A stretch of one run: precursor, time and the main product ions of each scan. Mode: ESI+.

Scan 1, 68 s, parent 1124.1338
TALL, >30%	203.139
MEDIUM, 5-30%	86.102 186.135 203.048 204.142 279.140 805.072 922.009 943.996

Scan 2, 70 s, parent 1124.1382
TALL, >30%	203.140 922.012
MEDIUM, 5-30%	157.130 204.142 923.011
SHORT, <5%	203.058 741.486

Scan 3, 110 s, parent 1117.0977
TALL, >30%	196.098
MEDIUM, 5-30%	136.082 179.043 179.072 197.100 922.001 923.010
SHORT, <5%	203.049 365.111 706.034 859.816

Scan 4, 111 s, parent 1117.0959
TALL, >30%	196.098
MEDIUM, 5-30%	136.077 137.060 179.072 197.101 198.106 922.013
SHORT, <5%	181.071 192.986 923.007 943.903

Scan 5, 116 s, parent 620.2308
TALL, >30%	477.986 540.005 558.019
MEDIUM, 5-30%	179.958 186.966 204.979 247.932 268.984 292.932 331.949 333.948 351.968 353.945 354.954 368.133 373.962 374.918 391.977 393.969 394.976 413.971 415.963 415.988 455.983 475.992 479.014 541.018 542.010

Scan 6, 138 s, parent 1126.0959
TALL, >30%	188.071 205.098
MEDIUM, 5-30%	189.073 206.099 922.008
SHORT, <5%	118.068 144.085 146.063 159.091 163.066 170.057 190.078 203.133 500.025 697.747 921.923 923.005 948.053

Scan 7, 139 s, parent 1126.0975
TALL, >30%	188.072 205.098
MEDIUM, 5-30%	189.076 206.102 922.010
SHORT, <5%	113.044 130.065 132.085 144.084 146.059 159.096 170.063 186.083 203.050 207.105 209.078 243.142 923.010 1012.203

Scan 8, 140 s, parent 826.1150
TALL, >30%	188.071 205.098 622.028
MEDIUM, 5-30%	189.076 206.099 623.036
SHORT, <5%	146.063 159.089 227.083 575.141 610.239 619.259 622.987 624.030 630.056 793.357

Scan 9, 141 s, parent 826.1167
TALL, >30%	188.072 622.029
MEDIUM, 5-30%	189.078 205.095 623.039
SHORT, <5%	101.077 130.072 146.061 159.097 206.104 249.041 621.306 724.345

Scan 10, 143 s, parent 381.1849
TALL, >30%	136.063 162.079 188.059 192.052 234.064 252.072
MEDIUM, 5-30%	129.107 132.104 144.093 148.062 155.061 169.099 206.068 211.107 216.052
SHORT, <5%	84.086 101.075 120.082 141.100 143.043 145.072 162.032 173.126 185.032 192.090 200.146 268.081 305.176

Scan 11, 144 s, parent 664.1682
TALL, >30%	293.095 437.151 566.196
MEDIUM, 5-30%	95.054 175.055 177.030 184.096 188.072 201.128 209.005 231.042 254.060 259.109 261.141 306.069 335.084 387.190 419.137 438.149 439.140 535.139 537.135 567.198 568.193 664.173
SHORT, <5%	308.069 359.099 432.105

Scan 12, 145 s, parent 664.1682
TALL, >30%	293.098 437.151 566.191
MEDIUM, 5-30%	177.033 184.100 231.042 254.063 259.108 261.126 335.087 357.086 438.150 439.152 535.124 548.180 567.199 568.193 664.170
SHORT, <5%	130.037 159.059 209.005 288.061 325.095 359.095 454.146 464.130 503.159 622.030

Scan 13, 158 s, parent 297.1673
TALL, >30%	136.065
MEDIUM, 5-30%	103.059 110.075 120.084 121.104 129.108 130.090 137.064 248.162 254.158
SHORT, <5%	85.091 112.094 115.022 122.071 127.093 141.046 145.033 149.058 156.076 159.023 181.099 187.107 221.068 249.165 252.103 255.997 281.136 295.155

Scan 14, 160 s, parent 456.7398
TALL, >30%	110.074 129.106 130.090 147.077 147.114 166.063 209.143 220.106 223.155 237.134 347.192
MEDIUM, 5-30%	84.086 130.052 156.074 164.119 178.131 201.085 211.143 226.093 238.137 240.130 244.126 251.151 258.143 276.156 288.118 312.154 407.216

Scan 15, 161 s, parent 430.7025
TALL, >30%	110.076 175.121 199.072
MEDIUM, 5-30%	84.090 86.100 102.057 120.085 129.110 130.050 143.123 147.081 159.080 171.115 177.042 181.059 181.107 186.098 203.109 209.107 216.136 217.081 226.119 257.138 272.139 285.133 289.156 296.134 402.177

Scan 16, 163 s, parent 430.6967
TALL, >30%	136.078
MEDIUM, 5-30%	86.102 110.075 119.052 137.079 167.097 195.088 215.140 217.119 222.073 234.098 239.099 252.107 253.107 309.129 337.192 352.175 380.171 422.219
SHORT, <5%	84.086 120.084 175.119 201.121 224.117 266.123 281.133 365.191 395.161

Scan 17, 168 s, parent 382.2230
TALL, >30%	110.076 129.106 156.079 169.134 186.125 197.132 269.159
MEDIUM, 5-30%	84.086 114.062 120.085 130.101 139.090 147.081 153.064 155.083 157.077 166.060 169.100 175.123 180.123 185.103 187.129 213.089 223.158 226.111 235.119 310.205 349.197

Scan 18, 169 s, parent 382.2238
TALL, >30%	129.105 141.106 156.079 169.099 197.128
MEDIUM, 5-30%	84.085 86.100 110.078 114.059 120.084 130.111 136.077 144.106 159.082 169.135 170.103 186.127 187.109 215.140 227.109 234.122 240.136 240.162 251.151 268.169 269.109 269.157 281.157

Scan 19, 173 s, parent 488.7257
TALL, >30%	120.084 255.146 276.134
MEDIUM, 5-30%	116.077 121.086 129.071 175.117 177.101 178.106 187.079 191.120 199.109 203.104 205.099 217.118 219.081 219.116 229.154 231.107 244.090 244.138 272.170 319.176 343.207 347.168 424.692 458.240 459.235

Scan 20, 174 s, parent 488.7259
TALL, >30%	120.084 276.133
MEDIUM, 5-30%	86.103 121.089 129.068 136.077 175.120 177.103 185.093 191.116 205.100 219.111 229.152 231.109 255.146 272.170 277.136 319.177 343.208 458.236
SHORT, <5%	129.106 141.069 217.115 227.107 256.155 274.141 344.214 347.176

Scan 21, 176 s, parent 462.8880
TALL, >30%	110.076 120.085 156.078 255.146 296.133 423.233
MEDIUM, 5-30%	111.075 129.103 141.107 157.081 169.098 170.110 171.111 199.108 203.113 217.088 217.121 235.121 247.137 249.124 275.124 278.123 284.128 318.170 326.177 344.139 405.199 433.193

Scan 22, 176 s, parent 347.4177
TALL, >30%	110.075 120.084 156.078
MEDIUM, 5-30%	103.057 129.104 130.074 136.078 141.104 147.043 169.099 197.103 201.128 221.136 225.094 234.134 247.132 255.149 260.115 275.124 278.121 284.125 288.148 296.134 297.134 344.149
SHORT, <5%	113.073 181.098 237.128

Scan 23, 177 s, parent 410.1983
TALL, >30%	110.074 120.084 156.078 247.133 258.100 275.124
MEDIUM, 5-30%	86.101 113.080 121.088 129.107 136.080 169.098 171.114 197.124 208.111 209.097 214.107 221.131 235.119 237.137 255.145 259.106 259.132 284.121 285.125 326.176 354.167 403.173

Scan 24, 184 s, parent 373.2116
TALL, >30%	84.050 86.100 112.092 130.054 147.080 253.164 270.191
MEDIUM, 5-30%	102.060 110.077 113.077 115.090 129.105 148.083 156.076 157.109 170.045 173.128 183.110 185.105 197.131 201.127 211.154 225.126 231.097 239.148 248.128 254.167 255.147

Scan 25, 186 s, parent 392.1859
TALL, >30%	143.121 244.165 254.161
MEDIUM, 5-30%	84.088 86.100 110.076 129.105 136.068 147.115 148.117 183.115 185.101 187.111 195.116 200.141 205.095 209.093 237.132 239.110 243.082 245.165 269.158 279.130 296.128 341.125 365.195 366.199 383.218

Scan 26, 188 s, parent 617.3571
TALL, >30%	253.167 399.234 617.359
MEDIUM, 5-30%	84.086 86.102 110.074 128.109 136.073 147.079 161.094 173.096 185.091 187.144 195.119 197.130 201.122 211.154 225.123 228.171 243.133 371.244 375.184 382.204 383.208 395.691 470.300 516.308 555.362

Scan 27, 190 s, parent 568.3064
TALL, >30%	183.115 185.166 199.107 213.159 227.101 244.130
MEDIUM, 5-30%	110.072 129.109 136.071 159.091 169.136 200.146 201.088 204.136 207.119 211.103 213.123 226.122 228.105 228.136 229.112 270.120 367.171 390.156 390.215 391.203 454.233 532.294

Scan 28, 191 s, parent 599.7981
TALL, >30%	183.150 211.145 344.181
MEDIUM, 5-30%	129.108 134.047 136.079 184.154 185.091 187.110 212.149 213.090 226.155 240.131 247.125 326.167 341.181 342.180 345.188 414.217 428.207 454.261 455.274 511.280 599.803
SHORT, <5%	120.084 429.212 454.232 476.744

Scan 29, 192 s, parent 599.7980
TALL, >30%	183.151 344.180
MEDIUM, 5-30%	84.050 129.103 147.077 184.153 185.093 211.145 212.151 213.090 226.153 229.155 244.129 247.129 326.172 341.182 345.184 402.169 428.206 454.264 468.238 515.254 533.271 599.798
SHORT, <5%	115.092 212.105 225.090 414.220

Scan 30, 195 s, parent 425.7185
TALL, >30%	110.075 120.084 136.077 156.079 169.098 187.143 423.231
MEDIUM, 5-30%	86.101 130.090 141.102 143.125 155.120 173.128 183.116 187.099 197.123 201.122 204.135 211.153 215.139 226.118 229.152 235.079 255.145 296.193 326.162 344.151 405.193

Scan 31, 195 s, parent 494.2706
TALL, >30%	86.099 104.055 129.103 130.054 136.080 147.080 156.078 159.094 173.094 173.135 176.081 179.049 182.095 201.119 205.088 213.128 214.190 215.142 228.132 229.205 231.090 240.142 244.165 253.127 265.090 316.120 379.190 450.237

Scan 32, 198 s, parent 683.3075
TALL, >30%	279.097 344.180
MEDIUM, 5-30%	115.091 129.105 136.080 161.096 168.076 171.075 183.152 189.089 211.144 229.173 242.111 251.099 260.123 280.097 345.179 346.190 373.206 472.246 473.237 504.234 515.240 542.783 614.816 681.339
SHORT, <5%	233.088 311.188

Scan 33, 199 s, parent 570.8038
TALL, >30%	129.105 226.117
MEDIUM, 5-30%	84.052 84.088 102.057 104.056 106.053 120.082 130.051 130.089 136.078 147.116 173.098 185.097 201.125 211.144 213.092 215.143 227.062 240.132 244.123 258.141 275.211 344.127 388.288 415.168 524.140 570.800

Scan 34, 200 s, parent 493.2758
TALL, >30%	155.119 229.203 251.070 265.086 493.278
MEDIUM, 5-30%	84.088 98.102 100.082 112.115 119.051 120.062 120.083 129.106 156.122 157.063 173.131 183.111 186.098 200.178 212.176 214.194 219.078 266.091 322.144 348.153 419.187 464.258 476.255

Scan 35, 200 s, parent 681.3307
TALL, >30%	279.096 344.180
MEDIUM, 5-30%	84.085 102.059 129.105 136.079 147.079 183.150 211.143 215.137 226.117 226.155 240.133 247.124 251.102 252.109 313.185 326.169 345.181 509.745 542.288 542.792 543.283 558.274 585.253 614.818 615.315 681.330

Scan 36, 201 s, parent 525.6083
TALL, >30%	129.106 185.167 213.161 245.093
MEDIUM, 5-30%	86.102 130.067 136.081 144.081 155.120 159.091 170.064 183.151 185.129 186.167 187.078 195.113 201.118 209.095 215.142 226.117 240.138 243.123 256.099 258.126 262.117 263.114 274.101 389.133

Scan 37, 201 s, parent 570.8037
TALL, >30%	129.105 199.111 227.103 326.171
MEDIUM, 5-30%	84.087 86.103 102.058 120.083 130.054 147.116 159.082 171.080 183.150 197.130 201.124 213.089 215.145 226.121 228.106 235.117 240.131 241.086 244.127 258.111 327.171 346.199 441.199 443.214

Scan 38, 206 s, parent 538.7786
TALL, >30%	129.105 244.128
MEDIUM, 5-30%	84.087 86.101 102.060 104.056 110.074 120.084 130.054 130.104 136.080 147.116 173.095 201.087 201.124 209.093 213.088 215.139 226.117 231.130 240.131 243.130 260.197 265.151 297.196 344.125 373.172 475.328

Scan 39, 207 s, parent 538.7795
TALL, >30%	102.058 104.058 129.103 147.114 213.088 215.143 226.121 260.199
MEDIUM, 5-30%	84.087 86.101 110.074 120.086 130.056 130.093 136.081 173.093 183.150 184.108 201.085 201.124 209.093 216.139 223.155 240.131 243.135 244.132 287.139 529.239

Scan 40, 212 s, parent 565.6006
TALL, >30%	102.060 129.105 240.134 244.129 409.209
MEDIUM, 5-30%	84.088 86.102 104.056 120.086 130.092 147.115 201.090 209.095 213.089 215.138 226.119 235.108 237.131 243.134 262.138 344.128 391.193 406.198 415.165 537.302 538.302 544.201 565.604

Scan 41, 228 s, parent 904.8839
TALL, >30%	301.103 430.149 531.191 614.228 685.269 686.275 703.275 816.371 894.342
MEDIUM, 5-30%	147.084 147.114 172.062 259.093 283.089 302.104 456.283 503.202 513.188 532.189 596.212 597.217 615.241 632.242 704.278 817.371 819.871 895.347 896.360

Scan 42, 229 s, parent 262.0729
TALL, >30%	170.082
MEDIUM, 5-30%	84.051 98.062 100.024 101.010 110.064 112.022 171.085 172.046 206.079
SHORT, <5%	86.007 91.056 94.067 100.045 113.034 114.056 120.086 127.027 128.053 129.025 132.011 158.023 159.035 160.027 175.039 184.046 203.055 218.048

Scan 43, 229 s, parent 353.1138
TALL, >30%	120.083 142.035
MEDIUM, 5-30%	80.055 84.049 85.021 86.102 95.971 96.050 97.014 98.012 103.056 114.040 135.033 144.087 160.046 161.039 166.087 167.086 170.030 172.077 186.086 204.104 206.059 209.061 216.148 224.070
SHORT, <5%	99.032 187.089

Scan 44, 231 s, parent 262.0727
TALL, >30%	170.083
MEDIUM, 5-30%	84.050 86.010 98.065 100.044 110.067 112.025 113.009 113.037 114.059 131.020 171.087
SHORT, <5%	80.054 85.015 96.049 100.023 102.039 114.037 115.001 128.056 129.030 132.016 132.067 156.049 172.088 174.059 184.040 202.052

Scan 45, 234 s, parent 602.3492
TALL, >30%	84.086 120.085 129.105 183.151 211.145 217.137 233.127 261.124 295.162 392.215 489.267 490.269
MEDIUM, 5-30%	110.074 126.058 136.078 155.083 167.084 185.166 187.114 195.113 201.125 213.089 215.106 226.156 234.134 358.182 377.185 393.219

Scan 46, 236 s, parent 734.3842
TALL, >30%	731.406 732.410
MEDIUM, 5-30%	136.079 143.125 175.108 187.109 194.048 203.091 211.144 213.086 247.148 260.160 261.142 288.188 312.154 358.201 359.173 403.146 426.186 557.296 600.311 716.380
SHORT, <5%	252.170 262.124 395.131 515.732 533.211 714.385

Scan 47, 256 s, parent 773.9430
TALL, >30%	480.275
MEDIUM, 5-30%	126.024 355.264 462.263 463.267 481.277 482.281 498.282 499.281 516.303 517.307 518.295
SHORT, <5%	102.062 185.166 201.132 213.122 223.148 262.123 287.158 296.192 316.156 334.189 373.288 441.194 483.276 539.742 699.885 733.435

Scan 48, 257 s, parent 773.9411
TALL, >30%	480.272 481.282
MEDIUM, 5-30%	462.266 463.179 463.270 480.198 482.277 498.286 500.282 516.300
SHORT, <5%	147.998 174.068 177.057 204.095 208.058 243.084 316.147 327.197 332.140 337.127 438.142 451.268 465.201 483.293 499.288 502.270 517.305 560.251

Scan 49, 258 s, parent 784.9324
TALL, >30%	480.275 481.280 538.274
MEDIUM, 5-30%	126.029 462.267 463.271 482.277 498.287 499.296 516.294 539.287 540.291
SHORT, <5%	110.079 127.028 187.113 190.055 244.126 275.083 286.171 464.266 480.194 481.213 502.257 502.310 517.291 521.271 533.321 775.081

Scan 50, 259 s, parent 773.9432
TALL, >30%	480.276
MEDIUM, 5-30%	462.269 463.268 481.278 482.274 498.289 499.289 516.296
SHORT, <5%	126.024 337.249 338.253 355.265 356.268 450.263 464.262 480.195 483.276 500.282 517.298

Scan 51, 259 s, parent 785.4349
TALL, >30%	480.276 538.278
MEDIUM, 5-30%	126.026 462.269 463.274 481.279 482.277 498.284 499.290 516.306 517.303 539.286
SHORT, <5%	186.089 208.069 337.256 338.262 355.260 465.268 483.277 484.282 500.293 502.260 516.217 520.264 533.317 535.329 536.332 540.283

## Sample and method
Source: Mus musculus
Acquired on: maXis 4G
Sample: treatment: taurocholic acid gavage; material: stomach; extract: methanol-water (7:3)
Dataset: Bile acids gavage experiment
MassIVE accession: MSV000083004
